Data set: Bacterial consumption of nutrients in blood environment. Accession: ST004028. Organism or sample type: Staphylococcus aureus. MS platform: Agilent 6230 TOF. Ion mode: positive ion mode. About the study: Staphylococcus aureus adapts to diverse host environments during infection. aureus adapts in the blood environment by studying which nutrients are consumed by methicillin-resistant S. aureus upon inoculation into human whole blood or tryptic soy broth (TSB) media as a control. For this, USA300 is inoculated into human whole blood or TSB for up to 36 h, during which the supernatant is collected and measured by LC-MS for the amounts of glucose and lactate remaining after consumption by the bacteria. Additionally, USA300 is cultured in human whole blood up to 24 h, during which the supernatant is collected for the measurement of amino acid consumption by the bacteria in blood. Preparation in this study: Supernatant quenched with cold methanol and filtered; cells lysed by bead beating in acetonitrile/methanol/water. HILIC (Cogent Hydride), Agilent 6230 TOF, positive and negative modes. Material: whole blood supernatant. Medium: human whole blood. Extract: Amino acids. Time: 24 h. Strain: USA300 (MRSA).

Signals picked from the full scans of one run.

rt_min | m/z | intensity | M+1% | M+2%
1.03 | 665.459 | 1.4e4 | - | -
1.04 | 378.275 | 3.7e4 | - | -
1.04 | 607.457 | 3.6e4 | - | -
1.04 | 466.365 | 3.4e4 | - | -
1.04 | 587.439 | 3.4e4 | - | -
1.04 | 553.426 | 3.4e4 | - | -
1.04 | 441.375 | 3.2e4 | - | -
1.04 | 676.526 | 3.1e4 | - | -
1.04 | 425.374 | 2.8e4 | - | -
1.04 | 751.514 | 2.8e4 | - | -
1.04 | 637.487 | 2.8e4 | - | -
1.04 | 581.483 | 2.6e4 | - | -
1.04 | 629.454 | 2.5e4 | - | -
1.04 | 532.390 | 2.5e4 | - | -
1.04 | 498.388 | 2.5e4 | - | -
1.04 | 480.367 | 2.5e4 | - | -
1.04 | 251.208 | 2.4e4 | - | -
1.04 | 496.390 | 2.4e4 | - | -
1.04 | 258.212 | 2.3e4 | - | -
1.04 | 293.214 | 2.2e4 | - | -
1.04 | 223.169 | 2.2e4 | - | -
1.04 | 497.385 | 2.1e4 | - | -
1.04 | 550.429 | 2.1e4 | - | -
1.04 | 257.213 | 2.1e4 | - | -
1.04 | 568.462 | 2.0e4 | - | -
1.04 | 647.464 | 2.0e4 | - | -
1.04 | 677.517 | 1.8e4 | - | -
1.06 | 529.387 | 3.2e4 | - | -
1.06 | 197.188 | 3.0e4 | - | -
1.06 | 528.417 | 3.0e4 | - | -
1.06 | 409.365 | 2.4e4 | - | -
1.06 | 402.275 | 2.0e4 | - | -
1.06 | 644.458 | 2.0e4 | - | -
1.08 | 601.478 | 3.7e4 | 63 | -
1.08 | 443.208 | 3.7e4 | - | -
1.08 | 819.521 | 3.4e4 | - | -
1.08 | 385.161 | 3.3e4 | - | -
1.08 | 304.032 | 2.5e4 | - | -
1.08 | 197.117 | 2.5e4 | - | -
1.08 | 155.052 | 1.9e4 | - | -
1.09 | 325.215 | 3.8e4 | - | -
1.09 | 329.307 | 2.9e4 | - | -
1.09 | 369.152 | 2.7e4 | - | -
1.09 | 361.238 | 2.6e4 | - | -
1.09 | 691.425 | 2.5e4 | - | -
1.11 | 327.231 | 3.2e4 | - | -
1.11 | 349.168 | 2.9e4 | - | -
1.11 | 169.088 | 2.7e4 | - | -
1.11 | 169.158 | 2.4e4 | - | -
1.11 | 236.137 | 2.1e4 | - | -
1.11 | 243.063 | 2.1e4 | - | -
1.11 | 213.188 | 1.9e4 | - | -
1.11 | 381.219 | 1.9e4 | - | -
1.13 | 227.196 | 3.4e4 | - | -
1.13 | 352.324 | 3.2e4 | - | -
1.13 | 310.313 | 2.9e4 | - | -
1.13 | 617.333 | 2.8e4 | - | -
1.13 | 417.249 | 2.7e4 | - | -
1.13 | 615.316 | 2.6e4 | - | -
1.13 | 406.213 | 2.6e4 | - | -
1.13 | 213.151 | 2.5e4 | - | -
1.13 | 374.304 | 2.4e4 | - | -
1.13 | 531.231 | 2.3e4 | - | -
1.13 | 526.271 | 2.3e4 | - | -
1.13 | 217.113 | 1.9e4 | - | -
1.13 | 333.296 | 1.9e4 | - | -
1.13 | 444.332 | 1.9e4 | - | -
1.14 | 547.224 | 3.8e4 | - | -
1.14 | 387.191 | 3.6e4 | - | -
1.14 | 665.251 | 3.5e4 | - | -
1.14 | 350.321 | 3.5e4 | - | -
1.14 | 244.195 | 3.1e4 | - | -
1.14 | 125.097 | 3.0e4 | - | -
1.14 | 457.240 | 2.9e4 | - | -
1.14 | 285.145 | 2.2e4 | - | -
1.16 | 369.231 | 3.8e4 | - | -
1.16 | 480.221 | 3.8e4 | - | -
1.16 | 481.236 | 3.1e4 | - | -
1.16 | 184.163 | 3.0e4 | - | -
1.16 | 161.135 | 2.9e4 | - | -
1.16 | 372.346 | 2.9e4 | - | -
1.16 | 248.125 | 2.3e4 | - | -
1.16 | 155.109 | 2.3e4 | - | -
1.16 | 591.324 | 2.2e4 | - | -
1.16 | 482.405 | 2.1e4 | - | -
1.16 | 169.120 | 2.0e4 | - | -
1.16 | 155.141 | 1.6e4 | - | -
1.16 | 518.350 | 1.4e4 | - | -
1.18 | 202.146 | 3.7e4 | - | -
1.18 | 261.135 | 2.9e4 | - | -
1.18 | 185.155 | 2.7e4 | - | -
1.18 | 141.127 | 2.6e4 | - | -
1.18 | 655.254 | 2.5e4 | - | -
1.18 | 526.432 | 2.1e4 | - | -
1.18 | 478.213 | 2.1e4 | - | -
1.18 | 141.091 | 1.9e4 | - | -
1.18 | 380.340 | 1.8e4 | - | -
1.18 | 624.342 | 1.7e4 | - | -
1.18 | 322.183 | 1.6e4 | - | -
1.18 | 171.103 | 1.5e4 | - | -
1.18 | 340.136 | 1.5e4 | - | -
1.18 | 794.342 | 1.2e4 | - | -
1.19 | 416.299 | 2.6e4 | - | -
1.19 | 173.123 | 2.0e4 | - | -
1.19 | 91.075 | 1.7e4 | - | -
1.19 | 140.116 | 1.5e4 | - | -
1.21 | 157.127 | 3.0e4 | - | -
1.21 | 478.305 | 2.9e4 | - | -
1.21 | 93.091 | 2.7e4 | - | -
1.21 | 614.144 | 2.2e4 | - | -
1.21 | 305.159 | 2.0e4 | - | -
1.21 | 614.486 | 1.8e4 | - | -
1.21 | 329.287 | 1.3e4 | - | -
1.23 | 161.133 | 3.5e4 | - | -
1.23 | 98.096 | 2.7e4 | - | -
1.23 | 249.209 | 2.6e4 | - | -
1.23 | 189.204 | 2.6e4 | - | -
1.23 | 307.252 | 2.5e4 | - | -
1.23 | 99.081 | 2.5e4 | - | -
1.23 | 179.162 | 2.5e4 | - | -
1.23 | 151.126 | 1.7e4 | - | -
1.23 | 239.159 | 1.5e4 | - | -
1.23 | 227.169 | 1.4e4 | - | -
1.23 | 310.196 | 1.3e4 | - | -
1.23 | 744.338 | 1.2e4 | - | -
1.24 | 385.221 | 3.4e4 | - | -
1.24 | 144.983 | 3.3e4 | - | -
1.24 | 266.142 | 3.1e4 | - | -
1.24 | 70.066 | 2.3e4 | - | -
1.24 | 344.070 | 2.0e4 | - | -
1.24 | 146.981 | 1.6e4 | - | -
1.24 | 186.146 | 1.3e4 | - | -
1.24 | 823.314 | 9.8e3 | - | -
1.26 | 664.332 | 3.7e4 | - | -
1.26 | 488.285 | 2.7e4 | - | -
1.26 | 249.059 | 2.4e4 | - | -
1.26 | 718.352 | 1.8e4 | - | -
1.26 | 195.132 | 1.8e4 | - | -
1.26 | 448.274 | 1.7e4 | - | -
1.26 | 349.158 | 1.6e4 | - | -
1.26 | 660.313 | 1.3e4 | - | -
1.26 | 90.086 | 1.1e4 | - | -
1.26 | 556.273 | 1.1e4 | - | -
1.28 | 210.117 | 3.5e4 | - | -
1.28 | 250.046 | 2.9e4 | - | -
1.28 | 241.127 | 2.4e4 | - | -
1.28 | 648.286 | 2.2e4 | - | -
1.28 | 307.113 | 2.1e4 | - | -
1.28 | 115.039 | 2.0e4 | - | -
1.28 | 473.332 | 2.0e4 | - | -
1.28 | 175.168 | 1.8e4 | - | -
1.28 | 199.133 | 1.8e4 | - | -
1.29 | 589.338 | 3.2e4 | - | -
1.29 | 394.266 | 3.1e4 | - | -
1.29 | 482.277 | 3.0e4 | - | -
1.29 | 539.348 | 2.1e4 | - | -
1.29 | 540.333 | 1.5e4 | - | -
1.29 | 400.141 | 1.2e4 | - | -
1.29 | 542.212 | 1.1e4 | - | -
1.29 | 296.151 | 1.1e4 | - | -
1.31 | 176.058 | 2.7e4 | - | -
1.31 | 611.319 | 2.4e4 | - | -
1.31 | 90.060 | 2.2e4 | - | -
1.31 | 76.045 | 1.6e4 | - | -
1.31 | 483.266 | 1.3e4 | - | -
1.31 | 516.409 | 1.2e4 | - | -
1.33 | 177.055 | 3.7e4 | - | -
1.33 | 243.139 | 2.9e4 | - | -
1.33 | 466.324 | 2.9e4 | - | -
1.33 | 152.143 | 2.6e4 | - | -
1.33 | 792.343 | 2.6e4 | - | -
1.33 | 475.168 | 1.5e4 | - | -
1.33 | 541.231 | 1.1e4 | - | -
1.33 | 153.133 | 1.1e4 | - | -
1.34 | 483.355 | 2.8e4 | - | -
1.34 | 538.391 | 2.8e4 | - | -
1.34 | 499.209 | 2.6e4 | - | -
1.34 | 553.374 | 2.1e4 | - | -
1.34 | 168.081 | 1.9e4 | - | -
1.34 | 523.215 | 1.7e4 | - | -
1.34 | 500.382 | 1.5e4 | - | -
1.34 | 387.250 | 1.5e4 | - | -
1.34 | 541.388 | 1.3e4 | - | -
1.36 | 176.098 | 3.6e4 | - | -
1.36 | 358.170 | 3.1e4 | - | -
1.36 | 380.162 | 2.8e4 | - | -
1.36 | 442.343 | 2.8e4 | - | -
1.36 | 372.184 | 2.7e4 | - | -
1.36 | 87.089 | 2.2e4 | - | -
1.36 | 645.323 | 2.1e4 | - | -
1.36 | 501.220 | 1.5e4 | - | -
1.36 | 406.332 | 1.4e4 | - | -
1.36 | 155.053 | 1.2e4 | - | -
1.36 | 429.211 | 1.1e4 | - | -
1.36 | 661.304 | 9.8e3 | - | -
1.38 | 121.016 | 3.4e4 | - | -
1.38 | 71.050 | 2.4e4 | - | -
1.38 | 303.174 | 2.3e4 | - | -
1.38 | 286.155 | 2.0e4 | - | -
1.38 | 559.518 | 1.9e4 | - | -
